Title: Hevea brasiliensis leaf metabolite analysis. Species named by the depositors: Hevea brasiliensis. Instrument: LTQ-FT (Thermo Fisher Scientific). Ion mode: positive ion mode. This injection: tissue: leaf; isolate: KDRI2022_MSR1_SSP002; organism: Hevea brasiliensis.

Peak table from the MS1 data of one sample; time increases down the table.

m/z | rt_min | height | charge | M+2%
773.214 | 26.25 | 1.5e4 | 1 | -
358.081 | 26.25 | 1.4e4 | - | -
423.090 | 26.25 | 1.4e4 | - | -
715.155 | 26.25 | 1.3e4 | - | -
721.173 | 26.25 | 1.1e4 | - | -
383.071 | 26.25 | 1.0e4 | - | -
339.100 | 26.25 | 9.4e3 | - | -
418.134 | 26.25 | 6.1e3 | - | -
405.207 | 26.27 | 5.5e3 | - | -
570.827 | 26.32 | 5.5e3 | - | -
540.947 | 26.35 | 9.7e3 | - | -
404.155 | 26.35 | 9.2e3 | - | -
304.635 | 26.35 | 6.4e3 | - | -
381.036 | 26.37 | 9.1e3 | - | -
309.004 | 26.37 | 6.4e3 | - | -
303.142 | 26.40 | 6.8e3 | - | -
627.205 | 26.40 | 6.4e3 | - | -
266.233 | 26.40 | 6.3e3 | - | -
477.173 | 26.40 | 5.8e3 | - | -
705.237 | 26.42 | 8.0e3 | - | -
700.281 | 26.42 | 6.5e3 | - | -
570.219 | 26.42 | 5.6e3 | - | -
379.039 | 26.47 | 2.3e4 | - | -
575.174 | 26.47 | 8.0e3 | - | -
405.207 | 26.47 | 5.9e3 | 2 | -
586.250 | 26.49 | 3.0e4 | 1 | -
1019.225 | 26.49 | 1.5e4 | 1 | -
753.144 | 26.49 | 1.4e4 | 1 | -
540.612 | 26.49 | 1.2e4 | - | -
446.598 | 26.49 | 8.4e3 | - | -
731.126 | 26.49 | 7.1e3 | 1 | -
591.196 | 26.49 | 6.2e3 | - | -
565.189 | 26.49 | 5.6e3 | - | -
421.204 | 26.54 | 9.7e3 | - | -
457.241 | 26.54 | 9.5e3 | - | -
455.248 | 26.57 | 1.4e4 | - | -
435.220 | 26.57 | 8.8e3 | - | -
773.214 | 26.57 | 8.0e3 | - | -
463.215 | 26.57 | 7.1e3 | - | -
444.244 | 26.59 | 1.5e4 | 1 | -
304.635 | 26.59 | 8.0e3 | - | -
449.200 | 26.62 | 1.8e4 | 1 | -
456.252 | 26.62 | 7.4e3 | - | -
388.124 | 26.69 | 2.9e4 | 1 | -
304.634 | 26.69 | 8.1e3 | - | -
814.989 | 26.69 | 7.8e3 | - | -
377.042 | 26.71 | 3.3e4 | - | -
469.354 | 26.71 | 2.0e4 | - | -
311.995 | 26.71 | 1.6e4 | - | -
304.641 | 26.71 | 1.2e4 | - | -
816.986 | 26.71 | 8.0e3 | - | -
388.114 | 26.71 | 7.4e3 | - | -
631.263 | 26.71 | 6.7e3 | - | -
405.196 | 26.71 | 6.5e3 | - | -
405.208 | 26.71 | 6.5e3 | 2 | -
405.459 | 26.71 | 6.4e3 | - | -
208.039 | 26.71 | 6.2e3 | - | -
393.079 | 26.74 | 3.4e4 | 1 | -
271.188 | 26.74 | 1.8e4 | - | -
553.261 | 26.74 | 1.4e4 | 3 | -
236.184 | 26.74 | 1.3e4 | - | -
441.246 | 26.74 | 8.4e3 | - | -
423.090 | 26.74 | 8.3e3 | - | -
472.275 | 26.81 | 1.8e4 | - | -
401.108 | 26.81 | 8.0e3 | - | -
418.134 | 26.81 | 8.0e3 | - | -
455.235 | 26.81 | 7.4e3 | - | -
472.239 | 26.81 | 5.6e3 | - | -
477.215 | 26.81 | 5.3e3 | - | -
477.231 | 26.83 | 3.1e4 | 1 | -
773.214 | 26.86 | 3.4e4 | 1 | -
423.090 | 26.86 | 1.9e4 | 1 | -
659.819 | 26.86 | 1.5e4 | 2 | -
795.197 | 26.86 | 1.5e4 | - | -
561.206 | 26.86 | 9.2e3 | - | -
730.293 | 26.86 | 6.4e3 | - | -
773.174 | 26.86 | 5.8e3 | - | -
623.165 | 26.88 | 2.1e4 | - | -
556.250 | 26.88 | 6.3e3 | - | -
556.231 | 26.91 | 1.6e4 | 1 | -
280.597 | 26.91 | 1.5e4 | - | -
280.592 | 26.91 | 9.0e3 | - | -
311.128 | 26.91 | 6.3e3 | - | -
735.248 | 26.91 | 6.3e3 | - | -
561.173 | 26.93 | 3.2e4 | 1 | -
510.179 | 26.93 | 2.8e4 | 1 | -
867.215 | 26.93 | 2.4e4 | 1 | -
1123.648 | 26.93 | 1.4e4 | - | -
330.110 | 26.93 | 1.3e4 | - | -
867.198 | 26.93 | 1.1e4 | 1 | -
361.089 | 26.93 | 1.0e4 | - | -
435.220 | 26.93 | 1.0e4 | - | -
521.202 | 26.93 | 1.0e4 | - | -
278.120 | 26.93 | 6.8e3 | - | -
280.600 | 26.93 | 5.3e3 | - | -
339.100 | 26.95 | 3.3e4 | 1 | -
339.104 | 26.95 | 2.1e4 | - | -
458.134 | 26.95 | 1.7e4 | - | -
250.571 | 26.95 | 1.7e4 | - | -
899.296 | 26.95 | 1.6e4 | - | -
